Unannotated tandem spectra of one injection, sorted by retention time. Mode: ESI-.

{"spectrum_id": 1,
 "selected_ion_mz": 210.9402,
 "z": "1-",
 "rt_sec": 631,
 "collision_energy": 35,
 "MZ": [164.8740],
 "intensity": [999]}

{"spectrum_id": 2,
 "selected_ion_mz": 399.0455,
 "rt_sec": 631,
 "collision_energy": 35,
 "MZ": [153.0185, 171.0138, 227.1299, 245.1160, 252.9600, 307.0454, 325.0275, 325.9534, 342.8293, 343.7868, 352.8850, 354.9604, 355.8740, 380.9141],
 "intensity": [45, 999, 137, 382, 44, 190, 456, 131, 114, 68, 439, 42, 34, 44]}

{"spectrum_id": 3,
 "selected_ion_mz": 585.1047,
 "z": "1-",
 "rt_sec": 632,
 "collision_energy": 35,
 "MZ": [417.1904, 420.8783, 438.1373, 438.8983, 449.1307, 456.8854, 485.1682, 487.0635, 494.8837, 500.8562, 502.0655, 517.0057, 521.0855, 540.4921],
 "intensity": [63, 67, 116, 960, 242, 59, 90, 54, 121, 999, 65, 71, 48, 62]}

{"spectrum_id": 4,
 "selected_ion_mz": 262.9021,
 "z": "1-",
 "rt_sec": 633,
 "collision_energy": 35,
 "MZ": [216.9460],
 "intensity": [999]}

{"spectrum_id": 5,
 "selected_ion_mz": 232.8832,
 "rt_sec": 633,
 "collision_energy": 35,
 "MZ": [96.8683, 164.9169, 186.9535],
 "intensity": [999, 33, 35]}

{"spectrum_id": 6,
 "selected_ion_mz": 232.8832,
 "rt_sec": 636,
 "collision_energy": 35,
 "MZ": [118.1322, 142.9043, 187.0102, 189.0258, 215.0879],
 "intensity": [44, 33, 999, 141, 56]}

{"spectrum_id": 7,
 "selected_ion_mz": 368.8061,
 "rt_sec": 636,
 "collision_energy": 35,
 "MZ": [232.9413],
 "intensity": [999]}

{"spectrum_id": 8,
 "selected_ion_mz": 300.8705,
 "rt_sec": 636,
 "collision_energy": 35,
 "MZ": [254.9252],
 "intensity": [999]}

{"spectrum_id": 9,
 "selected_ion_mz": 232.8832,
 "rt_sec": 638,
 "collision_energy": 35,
 "MZ": [164.8892, 186.9888, 189.0542, 214.7680],
 "intensity": [290, 999, 78, 44]}

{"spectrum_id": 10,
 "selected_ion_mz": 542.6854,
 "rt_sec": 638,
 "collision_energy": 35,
 "MZ": [232.9319, 406.8162, 444.7636],
 "intensity": [125, 999, 38]}

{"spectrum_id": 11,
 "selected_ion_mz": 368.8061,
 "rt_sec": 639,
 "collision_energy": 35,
 "MZ": [232.8370],
 "intensity": [999]}

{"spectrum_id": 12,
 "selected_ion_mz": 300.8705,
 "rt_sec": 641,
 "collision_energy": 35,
 "MZ": [254.8889],
 "intensity": [999]}

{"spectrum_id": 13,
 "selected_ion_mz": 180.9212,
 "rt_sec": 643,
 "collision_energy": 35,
 "MZ": [96.8084],
 "intensity": [999]}

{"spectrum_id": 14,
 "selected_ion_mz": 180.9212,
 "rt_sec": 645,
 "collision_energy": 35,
 "MZ": [96.8544],
 "intensity": [999]}

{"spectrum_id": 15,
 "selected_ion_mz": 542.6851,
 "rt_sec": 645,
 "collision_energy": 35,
 "MZ": [232.9679, 406.8828],
 "intensity": [120, 999]}

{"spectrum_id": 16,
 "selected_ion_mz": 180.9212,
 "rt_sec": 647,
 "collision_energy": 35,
 "MZ": [96.8215],
 "intensity": [999]}

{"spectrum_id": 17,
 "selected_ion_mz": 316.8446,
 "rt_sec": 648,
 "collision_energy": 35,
 "MZ": [232.9857, 270.8463],
 "intensity": [112, 999]}

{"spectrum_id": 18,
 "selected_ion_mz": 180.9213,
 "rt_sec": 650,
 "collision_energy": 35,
 "MZ": [112.9412, 134.8936, 137.0236, 163.1451],
 "intensity": [999, 86, 520, 159]}

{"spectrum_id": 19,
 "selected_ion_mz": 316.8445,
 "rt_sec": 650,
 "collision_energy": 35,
 "MZ": [232.8941, 270.9269],
 "intensity": [134, 999]}

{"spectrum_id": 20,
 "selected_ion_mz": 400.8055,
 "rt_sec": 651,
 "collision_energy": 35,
 "MZ": [116.1153, 171.0115, 171.9910, 263.0235, 265.0654, 308.9860, 311.1698, 316.7493],
 "intensity": [37, 130, 45, 999, 175, 102, 32, 282]}

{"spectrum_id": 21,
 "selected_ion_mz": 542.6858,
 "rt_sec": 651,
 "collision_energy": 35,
 "MZ": [232.9610, 406.8186, 455.9031],
 "intensity": [91, 999, 40]}

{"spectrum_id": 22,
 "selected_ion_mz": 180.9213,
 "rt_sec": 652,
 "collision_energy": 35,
 "MZ": [96.8380],
 "intensity": [999]}

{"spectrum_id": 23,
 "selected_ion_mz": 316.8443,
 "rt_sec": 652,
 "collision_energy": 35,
 "MZ": [232.8530, 270.8519],
 "intensity": [145, 999]}

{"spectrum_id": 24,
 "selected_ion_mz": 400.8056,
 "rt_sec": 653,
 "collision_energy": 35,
 "MZ": [171.1183, 171.9459, 228.0655, 242.9056, 246.2917, 262.9906, 265.0084],
 "intensity": [593, 627, 999, 265, 156, 680, 478]}

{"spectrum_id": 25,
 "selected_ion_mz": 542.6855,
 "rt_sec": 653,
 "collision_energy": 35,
 "MZ": [232.9666, 406.8908],
 "intensity": [121, 999]}

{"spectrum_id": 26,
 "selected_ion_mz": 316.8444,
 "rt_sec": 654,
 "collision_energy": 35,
 "MZ": [232.8927, 270.8614],
 "intensity": [121, 999]}

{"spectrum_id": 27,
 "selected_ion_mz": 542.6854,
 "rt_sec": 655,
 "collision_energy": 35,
 "MZ": [232.9238, 406.8207],
 "intensity": [120, 999]}

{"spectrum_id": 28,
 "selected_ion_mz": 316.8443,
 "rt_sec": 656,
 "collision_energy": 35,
 "MZ": [232.8680, 270.9091],
 "intensity": [136, 999]}

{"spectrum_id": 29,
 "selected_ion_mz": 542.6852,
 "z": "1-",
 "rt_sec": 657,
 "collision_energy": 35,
 "MZ": [232.9431, 406.7960],
 "intensity": [95, 999]}

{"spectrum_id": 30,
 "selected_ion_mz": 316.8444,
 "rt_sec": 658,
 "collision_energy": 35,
 "MZ": [232.9210, 270.8441],
 "intensity": [139, 999]}

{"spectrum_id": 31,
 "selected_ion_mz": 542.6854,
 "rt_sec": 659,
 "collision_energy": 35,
 "MZ": [232.9404, 406.8265],
 "intensity": [138, 999]}

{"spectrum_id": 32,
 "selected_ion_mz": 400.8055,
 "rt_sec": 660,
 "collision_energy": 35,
 "MZ": [172.1668, 228.0104, 261.1742, 262.9872, 265.1613, 356.9400],
 "intensity": [69, 453, 181, 999, 306, 86]}

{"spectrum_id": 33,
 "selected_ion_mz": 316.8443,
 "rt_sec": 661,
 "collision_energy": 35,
 "MZ": [232.8815, 270.9066],
 "intensity": [136, 999]}

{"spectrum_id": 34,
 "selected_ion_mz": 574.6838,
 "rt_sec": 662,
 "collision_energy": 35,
 "MZ": [303.0591, 333.2159, 402.0057, 406.4343, 412.7995, 436.9642, 438.8525, 485.0424, 490.8784, 528.1580],
 "intensity": [32, 376, 484, 134, 70, 471, 184, 47, 999, 90]}

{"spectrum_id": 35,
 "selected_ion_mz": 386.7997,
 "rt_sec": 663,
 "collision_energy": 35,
 "MZ": [302.8542],
 "intensity": [999]}

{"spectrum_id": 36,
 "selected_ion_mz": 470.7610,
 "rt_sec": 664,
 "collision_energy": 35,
 "MZ": [302.9410, 386.6810],
 "intensity": [55, 999]}

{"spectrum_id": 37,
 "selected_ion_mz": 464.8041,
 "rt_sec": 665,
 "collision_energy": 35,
 "MZ": [296.7618, 378.3914, 379.2333, 380.1947, 380.8973],
 "intensity": [294, 118, 49, 277, 999]}

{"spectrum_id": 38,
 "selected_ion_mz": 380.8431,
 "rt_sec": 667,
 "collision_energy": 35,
 "MZ": [128.9187, 268.2453, 296.2529, 296.8739],
 "intensity": [80, 37, 129, 999]}

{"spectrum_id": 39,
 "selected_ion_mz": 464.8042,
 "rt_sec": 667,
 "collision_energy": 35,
 "MZ": [296.7615, 302.8970, 344.7433, 378.2577, 380.4482, 381.2300],
 "intensity": [201, 30, 37, 103, 999, 295]}

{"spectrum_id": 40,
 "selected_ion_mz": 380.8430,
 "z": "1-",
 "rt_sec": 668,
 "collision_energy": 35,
 "MZ": [128.9533, 212.8087, 296.7137],
 "intensity": [48, 40, 999]}

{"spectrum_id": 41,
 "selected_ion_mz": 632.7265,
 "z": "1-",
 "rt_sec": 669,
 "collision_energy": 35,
 "MZ": [268.0508, 296.8269, 334.2176, 406.8682, 462.0559, 464.3233, 466.7066, 496.6657, 545.8754, 548.4599, 549.1481, 560.7028, 572.7116, 586.7029],
 "intensity": [41, 41, 72, 96, 52, 424, 59, 48, 53, 999, 66, 106, 100, 48]}

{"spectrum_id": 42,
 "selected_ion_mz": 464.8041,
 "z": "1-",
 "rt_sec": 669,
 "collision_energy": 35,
 "MZ": [212.8357, 286.9404, 295.2263, 297.3521, 302.8876, 378.1190, 381.3569, 392.9415],
 "intensity": [333, 82, 47, 236, 660, 999, 125, 245]}

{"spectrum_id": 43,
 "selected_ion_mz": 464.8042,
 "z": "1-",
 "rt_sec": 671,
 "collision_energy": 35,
 "MZ": [296.7343, 380.6681],
 "intensity": [204, 999]}

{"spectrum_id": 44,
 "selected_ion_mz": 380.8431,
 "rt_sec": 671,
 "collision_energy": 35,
 "MZ": [129.0052, 212.7613, 296.7428],
 "intensity": [48, 59, 999]}

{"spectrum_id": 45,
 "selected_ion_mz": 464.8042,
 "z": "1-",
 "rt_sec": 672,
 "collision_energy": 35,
 "MZ": [296.7983, 380.6630],
 "intensity": [243, 999]}

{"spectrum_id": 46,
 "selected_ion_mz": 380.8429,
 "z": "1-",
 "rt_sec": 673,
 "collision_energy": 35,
 "MZ": [128.8775, 296.1973, 296.8354],
 "intensity": [80, 105, 999]}

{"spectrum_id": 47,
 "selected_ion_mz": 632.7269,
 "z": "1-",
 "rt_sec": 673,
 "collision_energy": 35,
 "MZ": [380.4055, 381.0654, 410.8895, 464.3072, 464.9597, 470.3655, 496.9883, 546.8445, 547.8239, 548.6296, 549.2792, 614.9197],
 "intensity": [207, 47, 36, 420, 149, 43, 41, 50, 128, 999, 85, 45]}

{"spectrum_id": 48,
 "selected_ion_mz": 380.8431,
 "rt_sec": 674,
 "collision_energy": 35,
 "MZ": [128.9339, 296.2009, 296.8419],
 "intensity": [67, 132, 999]}

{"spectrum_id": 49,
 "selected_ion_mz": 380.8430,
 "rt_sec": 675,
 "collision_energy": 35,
 "MZ": [128.8894, 212.7719, 296.7348],
 "intensity": [83, 54, 999]}

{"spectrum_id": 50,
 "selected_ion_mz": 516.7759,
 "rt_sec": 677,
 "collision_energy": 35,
 "MZ": [293.1414, 337.1364, 355.8839, 430.8000, 432.7911, 450.4594, 471.0903],
 "intensity": [66, 54, 31, 158, 999, 67, 41]}

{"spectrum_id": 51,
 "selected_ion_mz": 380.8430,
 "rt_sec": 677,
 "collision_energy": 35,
 "MZ": [128.8743, 212.8537, 296.8056],
 "intensity": [59, 62, 999]}

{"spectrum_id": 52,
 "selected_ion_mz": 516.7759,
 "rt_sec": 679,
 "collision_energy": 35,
 "MZ": [337.1165, 430.8608, 432.7689, 447.9127, 450.2565, 470.9038, 498.3952, 499.0522],
 "intensity": [122, 73, 999, 42, 108, 39, 100, 99]}

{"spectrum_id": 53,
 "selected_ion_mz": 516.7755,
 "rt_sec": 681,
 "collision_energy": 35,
 "MZ": [337.1564, 348.6931, 430.2917, 430.9832, 432.2967, 432.9053, 470.8065, 498.8359],
 "intensity": [75, 33, 38, 125, 136, 999, 71, 104]}

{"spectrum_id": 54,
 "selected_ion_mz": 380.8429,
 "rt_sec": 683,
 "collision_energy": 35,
 "MZ": [128.9407, 296.7141],
 "intensity": [93, 999]}

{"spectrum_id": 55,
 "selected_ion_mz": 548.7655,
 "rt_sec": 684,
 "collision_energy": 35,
 "MZ": [297.0056, 464.0590, 464.6700, 502.0732, 503.0342],
 "intensity": [149, 499, 999, 43, 86]}

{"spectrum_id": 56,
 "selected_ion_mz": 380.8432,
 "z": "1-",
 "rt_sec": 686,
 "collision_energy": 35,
 "MZ": [128.9294, 213.0280, 296.6962],
 "intensity": [72, 36, 999]}

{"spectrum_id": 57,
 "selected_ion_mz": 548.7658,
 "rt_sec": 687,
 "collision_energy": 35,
 "MZ": [296.8374, 378.0864, 380.6835, 443.1670, 462.2879, 464.0059, 464.6555, 474.9114, 501.9842, 502.9062, 531.0383],
 "intensity": [41, 41, 515, 32, 103, 140, 999, 94, 62, 134, 72]}

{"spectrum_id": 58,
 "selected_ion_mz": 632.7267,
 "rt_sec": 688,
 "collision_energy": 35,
 "MZ": [380.3795, 423.1979, 453.2294, 456.9324, 464.4088, 466.8256, 479.5072, 527.1253, 530.8893, 546.4393, 548.6944, 578.9125, 614.8282, 616.1567],
 "intensity": [71, 40, 54, 38, 495, 166, 36, 39, 54, 56, 999, 54, 80, 35]}

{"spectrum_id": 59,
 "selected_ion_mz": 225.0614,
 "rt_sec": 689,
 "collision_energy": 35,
 "MZ": [179.0179],
 "intensity": [999]}

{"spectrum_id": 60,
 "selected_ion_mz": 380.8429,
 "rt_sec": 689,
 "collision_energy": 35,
 "MZ": [129.0068, 245.1591, 294.9911, 296.8416, 334.9882, 362.8539],
 "intensity": [79, 678, 32, 999, 109, 90]}

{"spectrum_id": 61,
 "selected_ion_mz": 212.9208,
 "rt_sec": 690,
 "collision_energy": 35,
 "MZ": [84.0976, 128.8849, 143.9259, 145.1275, 154.1224, 194.1360, 195.2170],
 "intensity": [202, 999, 44, 40, 61, 109, 222]}

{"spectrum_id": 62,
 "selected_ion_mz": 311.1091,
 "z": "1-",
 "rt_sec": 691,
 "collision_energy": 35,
 "MZ": [112.9303, 131.0107, 173.1443, 175.0843, 196.9273, 205.0081, 220.8857, 222.9391, 226.0558, 239.0829, 265.3085, 292.9522, 293.9199, 311.1108],
 "intensity": [286, 396, 123, 448, 107, 88, 139, 139, 211, 94, 165, 999, 679, 202]}

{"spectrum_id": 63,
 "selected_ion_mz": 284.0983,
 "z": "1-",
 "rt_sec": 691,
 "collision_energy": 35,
 "MZ": [103.9708, 181.9724, 200.1929, 240.2975, 265.9449, 284.0969],
 "intensity": [999, 217, 45, 42, 158, 61]}

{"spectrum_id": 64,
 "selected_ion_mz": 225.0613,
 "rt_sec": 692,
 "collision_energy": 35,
 "MZ": [179.0950],
 "intensity": [999]}

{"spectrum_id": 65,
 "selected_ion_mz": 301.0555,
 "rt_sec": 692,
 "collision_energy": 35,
 "MZ": [113.0642, 131.0260],
 "intensity": [132, 999]}

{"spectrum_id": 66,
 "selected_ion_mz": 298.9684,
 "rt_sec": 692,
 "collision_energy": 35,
 "MZ": [162.9968, 183.0504, 201.0649, 208.8582, 215.1734, 227.0718, 236.9736, 243.2587, 252.7384, 280.2608, 281.0878],
 "intensity": [999, 253, 409, 988, 309, 595, 82, 292, 235, 83, 306]}

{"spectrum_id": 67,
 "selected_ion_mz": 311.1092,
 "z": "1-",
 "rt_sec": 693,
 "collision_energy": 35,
 "MZ": [94.9588, 131.1126, 131.9752, 137.9937, 164.8657, 165.9259, 174.8429, 183.1216, 183.9175, 224.0395, 252.1576, 267.0340, 293.0440, 293.9175],
 "intensity": [36, 999, 403, 153, 209, 113, 43, 66, 131, 122, 104, 86, 463, 281]}

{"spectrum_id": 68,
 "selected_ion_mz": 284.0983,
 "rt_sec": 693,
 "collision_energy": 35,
 "MZ": [96.9804, 103.9759, 131.9983, 154.9518, 164.0503, 178.8840, 182.0798, 186.0517, 208.9711, 211.9221, 228.0067, 238.0798, 239.8281, 265.9250],
 "intensity": [57, 756, 80, 52, 57, 35, 534, 76, 74, 45, 38, 87, 80, 999]}

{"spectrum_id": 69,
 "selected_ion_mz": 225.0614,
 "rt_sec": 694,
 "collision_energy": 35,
 "MZ": [88.9371, 178.9946],
 "intensity": [40, 999]}

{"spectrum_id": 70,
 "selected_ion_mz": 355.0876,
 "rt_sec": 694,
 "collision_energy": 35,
 "MZ": [113.0099, 130.9316, 156.9266, 175.0333],
 "intensity": [71, 183, 57, 999]}

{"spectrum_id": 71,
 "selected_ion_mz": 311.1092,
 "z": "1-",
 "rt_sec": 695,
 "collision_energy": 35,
 "MZ": [131.0678, 132.0335, 174.9942, 183.1086, 205.1517, 220.2156, 222.9113, 227.0602, 239.0306, 272.9420, 291.8501, 293.0991, 294.2501],
 "intensity": [999, 369, 173, 90, 44, 122, 200, 35, 68, 85, 44, 142, 82]}

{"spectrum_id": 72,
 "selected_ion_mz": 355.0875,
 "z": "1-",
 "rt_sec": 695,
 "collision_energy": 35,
 "MZ": [113.0183, 130.9776, 156.9705, 174.9412],
 "intensity": [57, 213, 66, 999]}

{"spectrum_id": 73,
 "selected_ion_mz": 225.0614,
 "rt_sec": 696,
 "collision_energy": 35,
 "MZ": [88.8769, 134.9314, 178.9988],
 "intensity": [85, 39, 999]}

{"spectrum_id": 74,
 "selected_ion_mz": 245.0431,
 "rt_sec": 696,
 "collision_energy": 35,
 "MZ": [152.9007, 170.9494],
 "intensity": [999, 88]}

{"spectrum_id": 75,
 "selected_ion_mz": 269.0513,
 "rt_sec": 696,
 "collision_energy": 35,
 "MZ": [88.9209, 96.8764, 98.8854, 112.9630, 130.9019, 131.8430, 133.0517, 137.1332, 167.9610, 181.0328, 192.9736, 221.8626, 241.1390, 251.1349],
 "intensity": [322, 150, 72, 66, 999, 93, 831, 169, 48, 285, 76, 45, 57, 967]}

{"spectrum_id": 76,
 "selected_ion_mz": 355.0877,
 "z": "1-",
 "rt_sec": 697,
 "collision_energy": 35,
 "MZ": [112.9201, 131.0125, 156.9877, 174.9225],
 "intensity": [86, 202, 63, 999]}

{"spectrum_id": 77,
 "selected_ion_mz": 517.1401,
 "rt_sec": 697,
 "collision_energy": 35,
 "MZ": [156.9977, 175.0397, 245.0451, 337.1630, 344.0123, 457.1566, 499.0275],
 "intensity": [53, 999, 33, 112, 48, 115, 31]}

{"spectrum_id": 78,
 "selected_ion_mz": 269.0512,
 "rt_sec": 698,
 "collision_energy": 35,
 "MZ": [88.9025, 97.0478, 113.0533, 131.0247, 131.9561, 132.9774, 137.0475, 171.0927, 181.0556, 182.0835, 192.0342, 225.0010, 251.1073, 254.1700],
 "intensity": [454, 269, 121, 512, 451, 999, 254, 94, 114, 181, 113, 120, 446, 76]}

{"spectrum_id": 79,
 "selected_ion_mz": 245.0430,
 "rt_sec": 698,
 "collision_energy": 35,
 "MZ": [152.9216, 170.9453],
 "intensity": [999, 81]}

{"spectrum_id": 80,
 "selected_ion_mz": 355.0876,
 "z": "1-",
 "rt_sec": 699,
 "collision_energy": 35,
 "MZ": [112.9721, 130.9745, 156.9991, 174.9895],
 "intensity": [67, 185, 56, 999]}

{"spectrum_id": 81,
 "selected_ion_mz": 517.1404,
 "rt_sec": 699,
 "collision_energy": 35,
 "MZ": [174.9799, 337.1992, 457.3215],
 "intensity": [999, 41, 48]}

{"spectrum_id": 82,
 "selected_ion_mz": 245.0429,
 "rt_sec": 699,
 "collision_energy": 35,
 "MZ": [152.9851, 170.9894],
 "intensity": [999, 81]}

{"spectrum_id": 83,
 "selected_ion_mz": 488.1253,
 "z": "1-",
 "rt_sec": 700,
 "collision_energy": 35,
 "MZ": [144.9857, 188.7961, 333.3459, 337.7590, 341.1472, 342.2885, 352.4262, 355.1767, 390.0678, 398.1713, 399.2976, 412.9934, 452.7913, 470.2425],
 "intensity": [534, 33, 172, 94, 656, 275, 40, 999, 92, 113, 67, 38, 33, 149]}

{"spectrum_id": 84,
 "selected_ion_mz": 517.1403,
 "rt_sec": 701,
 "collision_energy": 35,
 "MZ": [175.0149, 337.2239, 457.3028, 499.1287],
 "intensity": [999, 53, 62, 61]}

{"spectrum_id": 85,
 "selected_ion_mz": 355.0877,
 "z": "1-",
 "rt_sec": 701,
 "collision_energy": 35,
 "MZ": [112.9900, 130.9607, 156.9706, 175.0204],
 "intensity": [58, 193, 60, 999]}

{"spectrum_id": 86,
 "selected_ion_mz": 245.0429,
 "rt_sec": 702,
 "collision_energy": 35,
 "MZ": [152.9208, 171.0067],
 "intensity": [999, 67]}

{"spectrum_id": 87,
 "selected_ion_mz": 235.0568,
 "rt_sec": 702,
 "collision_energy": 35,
 "MZ": [96.9617, 151.0749, 162.8625, 216.9137, 217.9822],
 "intensity": [627, 72, 195, 999, 363]}

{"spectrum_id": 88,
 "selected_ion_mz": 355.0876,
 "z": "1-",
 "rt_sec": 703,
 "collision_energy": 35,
 "MZ": [113.0503, 130.9122, 156.9948, 174.9431],
 "intensity": [54, 212, 59, 999]}

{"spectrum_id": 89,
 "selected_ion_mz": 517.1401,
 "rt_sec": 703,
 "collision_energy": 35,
 "MZ": [174.9967, 457.2708],
 "intensity": [999, 96]}

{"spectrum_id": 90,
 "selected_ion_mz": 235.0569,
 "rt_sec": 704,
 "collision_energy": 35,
 "MZ": [96.8922, 99.0592, 152.1192, 162.9803, 216.7746],
 "intensity": [273, 185, 135, 261, 999]}

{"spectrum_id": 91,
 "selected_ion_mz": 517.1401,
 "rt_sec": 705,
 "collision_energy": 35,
 "MZ": [156.9340, 175.0141, 337.2502, 457.2235, 499.0272],
 "intensity": [88, 999, 31, 80, 68]}

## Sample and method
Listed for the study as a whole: Petroselinum crispum, blank sample
MS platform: LTQ-FT (Thermo Fisher Scientific)
Run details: organism: Petroselinum crispum; tissue: root; treatment: cultivation shelf grown; cultivar: Paramount
Data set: LC-MS analysis of parsley
